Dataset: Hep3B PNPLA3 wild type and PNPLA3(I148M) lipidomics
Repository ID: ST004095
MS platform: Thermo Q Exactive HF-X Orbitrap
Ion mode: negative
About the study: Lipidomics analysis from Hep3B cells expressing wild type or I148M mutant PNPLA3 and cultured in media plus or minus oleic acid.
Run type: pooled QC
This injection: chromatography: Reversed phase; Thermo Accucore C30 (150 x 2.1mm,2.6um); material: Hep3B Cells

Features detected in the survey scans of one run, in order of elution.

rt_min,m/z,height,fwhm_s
1.95,471.2666,4.4e4,7
1.97,476.2779,8.0e4,7
2.00,387.1560,1.8e5,7
2.02,526.2934,4.0e4,7
2.06,528.2730,7.6e4,8
2.08,526.3146,1.5e5,9
2.08,483.2726,1.4e5,7
2.13,264.1604,2.0e5,18
2.13,438.2623,4.0e4,6
2.14,337.2053,1.8e5,6
2.14,378.1532,6.0e4,17
2.17,340.2030,4.6e4,15
2.19,597.3044,4.6e4,6
2.24,552.3304,6.0e4,9
2.25,339.1996,2.2e5,45
2.25,451.1254,4.0e4,8
2.28,590.3460,4.2e4,18
2.28,464.2779,3.9e4,7
2.36,381.2315,1.1e5,7
2.42,699.3806,4.8e4,7
2.45,495.1881,1.5e5,6
2.47,473.2822,2.9e5,7
2.48,425.2577,7.6e4,6
2.53,676.3053,5.5e4,12
2.54,212.9643,5.6e4,13
2.54,347.1975,4.4e4,10
2.56,469.2837,5.2e4,5
2.56,297.0588,4.7e4,38
2.57,275.0761,9.9e4,36
2.57,210.9686,7.0e4,39
2.57,203.0595,5.1e4,17
2.57,670.2881,5.0e4,7
2.57,540.5594,4.9e4,9
2.57,315.2536,3.9e4,11
2.59,608.3178,2.2e5,11
2.59,1035.6620,6.0e4,6
2.59,401.0822,5.2e4,31
2.59,947.6085,4.1e4,5
2.59,302.8307,4.1e4,15
2.60,255.2327,1.0e5,11
2.60,447.2749,4.8e4,9
2.60,348.9537,4.4e4,27
2.60,359.0705,4.3e4,18
2.62,520.2652,1.2e5,7
2.62,441.2466,8.7e4,16
2.63,321.2099,1.2e5,6
2.63,515.2623,1.2e5,13
2.63,281.2484,4.6e4,18
2.65,232.9861,2.0e5,27
2.65,249.9634,1.3e5,27
2.65,314.1121,8.0e4,166
2.66,262.0746,5.6e4,20
2.66,344.9788,3.9e4,28
2.68,212.9786,3.0e5,27
2.69,512.3624,8.8e4,11
2.69,574.4204,4.1e4,6
2.71,641.3770,2.6e5,10
2.71,214.4296,1.2e5,22
2.71,709.3650,7.9e4,11
2.71,703.3477,6.6e4,5
2.71,573.1373,5.1e4,11
2.71,777.3516,4.4e4,11
2.72,506.3246,3.4e5,11
2.72,423.2748,7.6e4,14
2.72,256.9547,5.7e4,24
2.74,271.0158,1.8e5,28
2.74,299.9187,1.6e5,21
2.74,295.2275,4.5e4,24
2.74,472.0815,4.1e4,10
2.74,577.4127,3.9e4,6
2.75,288.2926,8.4e4,6
2.75,634.3327,7.8e4,10
2.77,553.3246,1.4e5,5
2.77,546.2806,9.6e4,7
2.77,301.0997,4.5e4,9
2.77,1013.7297,4.3e4,5
2.80,222.8777,4.6e4,63
2.82,491.2621,1.7e5,13
2.82,413.2460,4.0e4,11
2.86,480.3094,4.6e4,6
2.93,301.2170,4.6e4,11
2.96,339.2325,4.8e4,12
2.98,387.1560,1.5e5,11
3.04,524.3355,1.2e5,14
3.10,599.3202,2.3e5,5
3.10,436.2830,1.3e5,7
3.14,511.3040,5.9e4,6
3.15,526.3515,1.1e5,12
3.18,438.2990,4.6e4,7
3.20,494.3251,4.9e4,10
3.21,365.2366,5.0e4,6
3.23,271.2279,1.1e5,7
3.25,451.3064,8.1e4,7
3.26,466.2936,2.5e5,7
3.26,462.2990,3.9e4,9
3.32,580.3619,4.7e4,14
3.47,327.2327,1.7e5,11
3.48,297.2433,5.4e4,13
3.66,353.1424,4.0e4,15
3.67,384.9350,1.9e5,31
